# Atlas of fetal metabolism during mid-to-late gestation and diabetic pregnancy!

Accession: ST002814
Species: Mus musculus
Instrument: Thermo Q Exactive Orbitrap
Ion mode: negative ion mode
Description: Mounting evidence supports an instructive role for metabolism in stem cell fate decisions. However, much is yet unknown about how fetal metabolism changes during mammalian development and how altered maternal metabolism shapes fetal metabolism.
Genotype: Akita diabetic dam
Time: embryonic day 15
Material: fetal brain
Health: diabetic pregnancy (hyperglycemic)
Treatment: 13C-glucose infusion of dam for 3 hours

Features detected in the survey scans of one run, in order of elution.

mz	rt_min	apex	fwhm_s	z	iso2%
184.9866	21.22	3.9e4	31	-	-
276.9007	21.22	2.5e4	159	-	-
183.0007	21.22	1.9e4	49	-	-
232.9362	21.22	1.6e4	160	-	-
184.9518	21.28	3.2e4	129	-	-
292.9156	21.34	2.1e4	153	-	-
520.8078	21.34	1.5e4	166	-	-
394.8590	21.34	1.4e4	159	-	-
198.9484	21.40	2.1e4	160	-	-
272.8826	21.40	1.5e4	108	-	-
182.8975	21.45	1.2e5	52	-	-
354.8777	21.45	8.0e4	170	-	-
184.8927	21.45	3.9e4	73	-	-
251.9465	21.45	3.0e4	166	-	-
158.9427	21.51	2.3e4	163	-	-
332.8955	21.57	5.2e4	173	-	-
194.9513	21.69	1.2e5	167	-	-
232.9488	21.69	2.7e4	150	-	-
300.9035	21.69	1.5e4	183	-	-
154.9584	21.74	7.0e4	167	-	-
194.9632	21.74	1.7e4	153	-	-
288.8860	21.74	1.6e4	163	-	-
328.9242	21.80	2.2e5	183	-	-
182.9814	21.80	3.0e4	35	-	-
372.8757	21.80	1.9e4	160	-	-
234.9318	21.80	1.8e4	176	-	-
173.9690	21.80	1.4e4	170	-	-
183.0266	21.86	7.5e4	56	-	-
182.9305	21.86	5.8e4	97	-	-
328.8870	21.86	1.7e4	160	-	-
296.8818	21.86	1.5e4	198	-	-
376.8597	21.92	4.5e4	163	-	-
294.9108	21.92	4.4e4	164	-	-
182.9450	21.92	2.7e4	52	-	-
370.8924	21.92	1.5e4	143	-	-
150.9368	21.92	1.4e4	164	-	-
329.9236	21.97	3.3e4	176	-	-
118.9501	21.97	1.7e4	163	-	-
166.1097	21.97	1.3e4	150	-	-
183.0297	22.03	1.4e5	34	-	-
182.8986	22.03	1.1e5	17	-	-
354.9031	22.03	1.4e4	205	-	-
185.0281	22.09	3.7e4	20	-	-
254.9302	22.09	2.3e4	150	-	-
245.9769	22.09	2.1e4	249	-	-
152.9822	22.09	1.7e4	156	-	-
348.8604	22.09	1.7e4	72	-	-
94.9552	22.09	1.6e4	27	-	-
312.9104	22.09	1.4e4	83	-	-
254.9184	22.15	1.8e5	167	-	-
182.9352	22.15	1.1e5	31	-	-
134.9842	22.15	5.7e4	170	-	-
276.9255	22.15	1.8e4	160	-	-
212.9495	22.15	1.4e4	149	-	-
74.9924	22.26	5.0e4	205	-	-
154.9709	22.26	4.0e4	153	-	-
78.9576	22.26	1.9e4	235	-	-
133.0169	22.26	1.7e4	208	-	-
178.9745	22.32	2.6e4	167	-	-
330.9210	22.32	2.4e4	169	-	-
252.9434	22.32	2.3e4	160	-	-
316.8815	22.32	1.4e4	176	-	-
182.9379	22.37	8.4e4	34	-	-
168.9599	22.37	3.4e4	156	-	-
388.8529	22.37	1.7e4	174	-	-
190.9178	22.37	1.5e4	135	-	-
176.9347	22.43	5.1e4	162	-	-
142.9618	22.43	1.4e4	156	-	-
90.9699	22.49	2.2e5	194	-	-
243.9798	22.49	5.3e4	366	-	-
262.9074	22.49	3.5e4	145	-	-
148.9606	22.49	1.9e4	139	-	-
355.8771	22.49	1.5e4	159	-	-
123.0550	22.54	1.5e4	44	-	-
99.0185	22.54	1.4e4	135	-	-
83.0236	22.60	5.1e4	44	-	-
188.9534	22.60	1.7e4	27	-	-
158.9747	22.60	1.7e4	156	-	-
112.9346	22.60	1.4e4	181	-	-
156.9418	22.66	2.0e5	159	-	-
222.9141	22.66	1.2e5	159	-	-
140.9642	22.66	8.4e4	163	-	-
180.9570	22.66	6.9e4	159	-	-
246.9291	22.66	5.6e4	156	-	-
134.9597	22.66	5.2e4	184	-	-
114.9502	22.66	4.5e4	187	-	-
125.0342	22.66	3.6e4	44	-	-
328.8782	22.66	3.1e4	156	-	-
113.0342	22.66	2.6e4	96	-	-
306.8966	22.66	2.3e4	153	-	-
97.0393	22.66	2.1e4	86	-	-
256.8900	22.66	2.0e4	121	-	-
268.0706	22.66	1.7e4	145	-	-
152.0451	22.66	1.5e4	65	-	-
188.9382	22.71	2.1e5	177	-	-
228.9311	22.71	1.3e5	170	-	-
106.0396	22.71	1.1e5	48	-	-
140.9768	22.71	9.4e4	183	-	-
109.0393	22.71	8.4e4	48	-	-
166.9561	22.71	8.0e4	183	-	-
206.9488	22.71	7.5e4	180	-	-
294.9028	22.71	4.4e4	163	-	-
136.0502	22.71	4.4e4	82	-	-
148.0503	22.71	4.1e4	34	-	-
162.9593	22.71	3.4e4	159	-	-
122.0345	22.71	3.2e4	44	-	-
121.0393	22.71	3.2e4	89	-	-
107.0236	22.71	3.1e4	21	-	-
134.0346	22.71	2.8e4	41	-	-
132.0553	22.71	2.7e4	44	-	-
166.0605	22.71	2.6e4	85	-	-
110.0345	22.71	2.4e4	48	-	-
108.0189	22.71	2.3e4	34	-	-
163.0613	22.71	2.3e4	58	-	-
334.8947	22.71	2.2e4	34	-	-
114.0183	22.71	2.1e4	113	-	-
127.0499	22.71	2.1e4	246	-	-
95.0236	22.71	2.0e4	48	-	-
140.0451	22.71	2.0e4	41	-	-
82.0284	22.71	1.9e4	61	-	-
305.9936	22.71	1.9e4	145	-	-
124.0502	22.71	1.9e4	51	-	-
175.0611	22.71	1.7e4	65	-	-
150.0659	22.71	1.6e4	17	-	-
105.0444	22.71	1.6e4	41	-	-
120.0553	22.71	1.3e4	34	-	-
316.0440	22.71	1.3e4	176	-	-
312.0104	22.77	5.2e4	64	-	-
290.0286	22.77	4.9e4	166	-	-
272.0182	22.77	2.8e4	169	-	-
377.9820	22.77	2.3e4	30	-	-
436.8248	22.77	1.8e4	190	-	-
107.0349	22.77	1.4e4	20	-	-
312.9134	22.77	1.4e4	30	-	-
183.0280	22.83	1.2e5	24	-	-
272.8827	22.83	5.3e4	23	-	-
195.9048	22.83	4.5e4	23	-	-
414.8440	22.83	4.3e4	169	1	-
117.9273	22.83	3.1e4	17	-	-
221.1539	22.83	2.3e4	23	-	-
156.9538	22.83	1.7e4	51	-	-
192.9104	22.83	1.6e4	20	-	-
114.9327	22.83	1.4e4	17	-	-
406.9013	22.88	2.2e5	27	1	13
154.9460	22.88	1.7e5	27	-	-
232.9238	22.88	1.6e5	23	-	-
173.9563	22.88	1.3e5	27	1	-
174.9535	22.88	8.3e4	27	-	-
339.1989	22.88	6.1e4	23	1	-
235.1206	22.88	5.7e4	23	-	-
392.8625	22.88	5.2e4	30	1	-
134.9717	22.88	4.9e4	64	-	-
292.1913	22.88	3.2e4	23	-	-
316.9065	22.88	2.9e4	17	-	-
318.9037	22.88	2.8e4	20	-	-
207.0109	22.88	2.5e4	23	-	-
233.9234	22.88	2.4e4	27	-	-
155.9457	22.88	2.1e4	23	-	-
264.1599	22.88	2.1e4	27	-	-
292.8907	22.88	1.7e4	23	-	-
313.9301	22.88	1.7e4	27	-	-
276.1960	22.88	1.6e4	20	-	-
430.8703	22.88	1.6e4	17	-	-
498.8267	22.88	1.6e4	127	-	-
490.8728	22.94	1.1e5	20	-	-
297.1522	22.94	1.1e5	23	1	-
492.8701	22.94	9.4e4	20	-	-
189.1306	22.94	6.8e4	23	-	-
235.9527	22.94	6.1e4	37	-	-
488.8758	22.94	5.5e4	20	-	-
485.1326	22.94	5.2e4	20	-	-
499.1481	22.94	4.8e4	20	-	-
265.1474	22.94	4.5e4	23	-	-
208.9337	22.94	4.3e4	23	-	-
184.9518	22.94	4.0e4	85	-	-
194.9390	22.94	3.9e4	51	-	-
494.8671	22.94	3.8e4	17	-	-
310.9014	22.94	3.6e4	27	-	-
184.9364	22.94	2.9e4	17	-	-
388.8910	22.94	2.2e4	27	-	-
361.2592	22.94	1.9e4	27	-	-
428.8723	22.94	1.9e4	13	-	-
210.9307	22.94	1.8e4	30	-	-
471.1171	22.94	1.7e4	13	-	-
236.1650	22.94	1.6e4	20	-	-
234.9206	22.94	1.5e4	23	-	-
311.2947	22.94	1.4e4	23	-	-
76.9686	22.99	1.4e5	44	-	-
182.8962	22.99	1.3e5	57	-	-
235.1807	22.99	8.2e4	23	1	-
484.8781	22.99	3.6e4	27	-	-
247.1809	22.99	3.4e4	20	-	-
94.9540	22.99	3.2e4	27	-	-
248.1649	22.99	1.6e4	20	-	-
176.8424	22.99	1.5e4	13	-	-
278.1866	22.99	1.3e4	13	-	-
96.9760	23.05	1.1e5	217	-	-
411.0887	23.05	8.0e4	52	1	-
248.9725	23.05	4.9e4	13	-	-
226.1802	23.05	4.1e4	37	-	-
205.1587	23.05	3.8e4	24	-	-
160.9102	23.05	2.8e4	31	-	-
158.9104	23.05	2.7e4	38	-	-
123.9007	23.05	2.4e4	49	-	-
398.8717	23.05	2.3e4	56	-	-
160.0754	23.05	2.2e4	20	-	-
133.0644	23.05	2.1e4	30	-	-
105.9345	23.05	2.1e4	37	-	-
174.9458	23.05	1.3e4	63	-	-
191.0185	23.10	1.1e5	45	1	17
182.9788	23.10	5.1e4	48	-	-
343.0625	23.10	5.0e4	52	-	-
182.9465	23.10	4.8e4	88	-	-
114.9348	23.10	4.7e4	28	-	-
139.0056	23.10	3.9e4	34	-	-
186.5168	23.10	2.4e4	31	-	-
116.9330	23.10	2.2e4	151	-	-
163.1115	23.10	2.2e4	14	-	-
337.8973	23.10	2.1e4	117	-	-
233.1901	23.10	2.0e4	17	-	-
167.1177	23.10	1.9e4	27	-	-
184.9430	23.10	1.5e4	128	-	-
184.9774	23.10	1.3e4	324	-	-
182.9371	23.16	1.4e5	28	-	-
414.8743	23.16	1.4e4	100	-	-
183.0291	23.22	1.5e5	56	-	-
182.9917	23.22	1.2e5	51	-	-
185.0264	23.22	4.9e4	55	-	-
184.9892	23.22	3.9e4	38	-	-
120.0440	23.22	2.9e4	31	-	-
166.0779	23.22	1.3e4	43	-	-
182.9966	23.28	3.8e4	48	-	-
139.0056	23.34	3.9e4	130	-	-
182.9272	23.34	3.2e4	31	-	-
306.0758	23.34	2.4e4	71	-	-
209.0291	23.34	1.6e4	63	-	-
94.9685	23.40	3.2e4	61	-	-
335.9012	23.40	2.6e4	114	-	-
184.9316	23.46	4.9e4	84	-	-
166.0602	23.46	1.5e4	25	-	-
182.8987	23.52	1.2e5	56	-	-
184.8946	23.52	3.9e4	56	-	-
165.9976	23.52	1.3e4	50	-	-
184.9368	23.58	5.9e4	42	-	-
94.9759	23.58	1.9e4	18	-	-
109.9405	23.58	1.7e4	115	-	-
186.9323	23.63	2.4e4	129	-	-
396.0246	23.70	4.7e4	118	-	-
336.8976	23.76	9.0e4	168	-	-
185.0266	23.76	5.1e4	61	-	-
139.9367	23.76	4.7e4	122	-	-
114.9348	23.76	4.0e4	101	-	-
124.0059	23.76	2.7e4	125	-	-
184.9368	23.82	5.9e4	72	-	-
166.0601	23.82	1.4e4	22	-	-
398.0199	23.88	1.8e4	107	-	-
480.8635	23.88	1.5e4	208	-	-
184.9865	23.94	5.2e4	123	-	-
184.9515	23.94	4.3e4	102	-	-
440.8711	23.94	3.0e4	166	-	-
166.0759	23.94	2.1e4	98	-	-
94.9761	23.94	2.0e4	50	-	-
439.8744	23.94	1.4e4	194	-	-
182.9891	24.00	1.5e5	102	-	-
183.0269	24.00	1.3e5	25	-	-
79.9555	24.00	2.2e4	118	-	-
338.8944	24.00	1.4e4	75	-	-
77.0130	24.00	1.4e4	89	-	-
182.8965	24.06	1.3e5	18	-	-
182.9869	24.06	1.2e5	18	-	-
94.9545	24.06	2.9e4	54	-	-
374.0428	24.06	1.3e4	94	-	-
182.9561	24.18	1.4e5	94	-	-
136.9470	24.18	2.9e4	118	-	-
200.9107	24.18	1.5e4	115	-	-
248.0793	24.23	3.8e4	201	-	-
94.9694	24.23	3.2e4	43	-	-
379.9079	24.23	2.3e4	148	-	-
182.9382	24.30	1.1e5	47	-	-
184.9895	24.30	4.3e4	54	-	-
94.9823	24.30	1.8e4	148	-	-
166.0316	24.30	1.5e4	83	-	-
182.9351	24.36	1.7e5	86	-	-
106.0396	24.36	4.6e4	25	-	-
79.9555	24.36	2.2e4	22	-	-
182.8974	24.42	1.6e5	43	-	-
184.9320	24.42	5.3e4	58	-	-
182.9794	24.42	3.6e4	65	-	-
381.9041	24.48	1.5e4	130	-	-
182.9915	24.54	1.4e5	44	-	-
182.9547	24.54	1.4e5	321	-	-
184.9515	24.54	4.3e4	76	-	-
109.0029	24.54	1.7e4	47	-	-
94.9758	24.54	1.6e4	22	-	-
184.8928	24.60	5.1e4	98	-	-
165.9958	24.60	2.1e4	90	-	-
380.9045	24.66	4.3e4	201	-	-
94.9681	24.66	2.2e4	29	-	-
79.9555	24.66	2.2e4	22	-	-
87.0437	24.72	1.4e5	175	-	-
185.0276	24.84	5.8e4	94	-	-
180.0702	24.84	1.8e4	165	-	-
182.9291	24.90	5.8e4	50	-	-
302.9272	24.90	3.6e4	208	-	-
166.0601	24.90	1.6e4	36	-	-
95.0039	24.96	2.5e4	90	-	-
166.1091	24.96	2.2e4	29	-	-
169.0858	24.96	1.5e4	177	-	-
182.9879	25.02	1.3e5	36	-	-
166.0291	25.02	2.4e4	149	-	-
77.0130	25.02	1.5e4	90	-	-
184.9366	25.08	3.7e4	18	-	-
182.9430	25.08	3.0e4	47	-	-
94.9551	25.14	1.8e4	40	-	-
182.9456	25.20	3.7e4	47	-	-
182.8989	25.26	1.1e5	44	-	-
94.9915	25.26	4.3e4	58	-	-
167.0524	25.44	1.9e4	171	-	-
182.9364	25.62	1.4e5	44	-	-
94.9691	25.62	1.9e4	47	-	-
182.9873	25.74	1.2e5	43	-	-
184.9324	25.74	4.6e4	36	-	-
183.0290	25.80	1.7e5	79	-	-
182.9982	25.80	4.0e4	29	-	-
167.0523	25.80	1.7e4	36	-	-
184.9428	25.80	1.6e4	114	-	-
182.9904	25.98	1.5e5	75	-	-
184.9869	25.98	5.0e4	110	-	-
166.0774	25.98	2.2e4	40	-	-
182.9379	26.04	1.3e5	28	-	-
184.8935	26.04	4.4e4	53	-	-
182.9284	26.16	4.1e4	25	-	-
166.0602	26.22	1.7e4	57	-	-
167.0524	26.28	1.9e4	25	-	-
183.0022	26.28	1.4e4	32	-	-
166.0592	26.40	1.6e4	84	-	-
182.9989	26.46	3.9e4	49	-	-
182.9795	26.46	3.8e4	71	-	-
79.9555	26.46	2.6e4	114	-	-
182.9239	26.46	2.1e4	21	-	-
166.0456	26.46	1.8e4	281	-	-
182.9551	26.51	1.5e5	100	-	-
183.0279	26.51	1.3e5	14	-	-
184.9513	26.51	4.3e4	121	-	-
166.0311	26.51	2.1e4	42	-	-
182.9875	26.69	9.9e4	24	-	-
182.9926	26.69	7.7e4	31	-	-
184.9329	26.69	4.4e4	28	-	-
184.9901	26.69	2.6e4	24	-	-
182.9348	26.75	1.4e5	60	-	-
184.8951	26.75	3.2e4	32	-	-
167.0523	26.75	1.8e4	21	-	-
79.9555	26.80	2.8e4	14	-	-
182.8952	26.98	1.0e5	11	-	-
116.9271	27.04	2.8e4	14	-	-
167.0524	27.04	2.0e4	32	-	-
182.9867	27.45	1.1e5	25	-	-
182.8969	27.69	1.4e5	74	-	-
184.8922	27.69	4.5e4	46	-	-
165.9954	27.69	2.3e4	46	-	-
112.9595	27.80	7.4e4	713	-	-
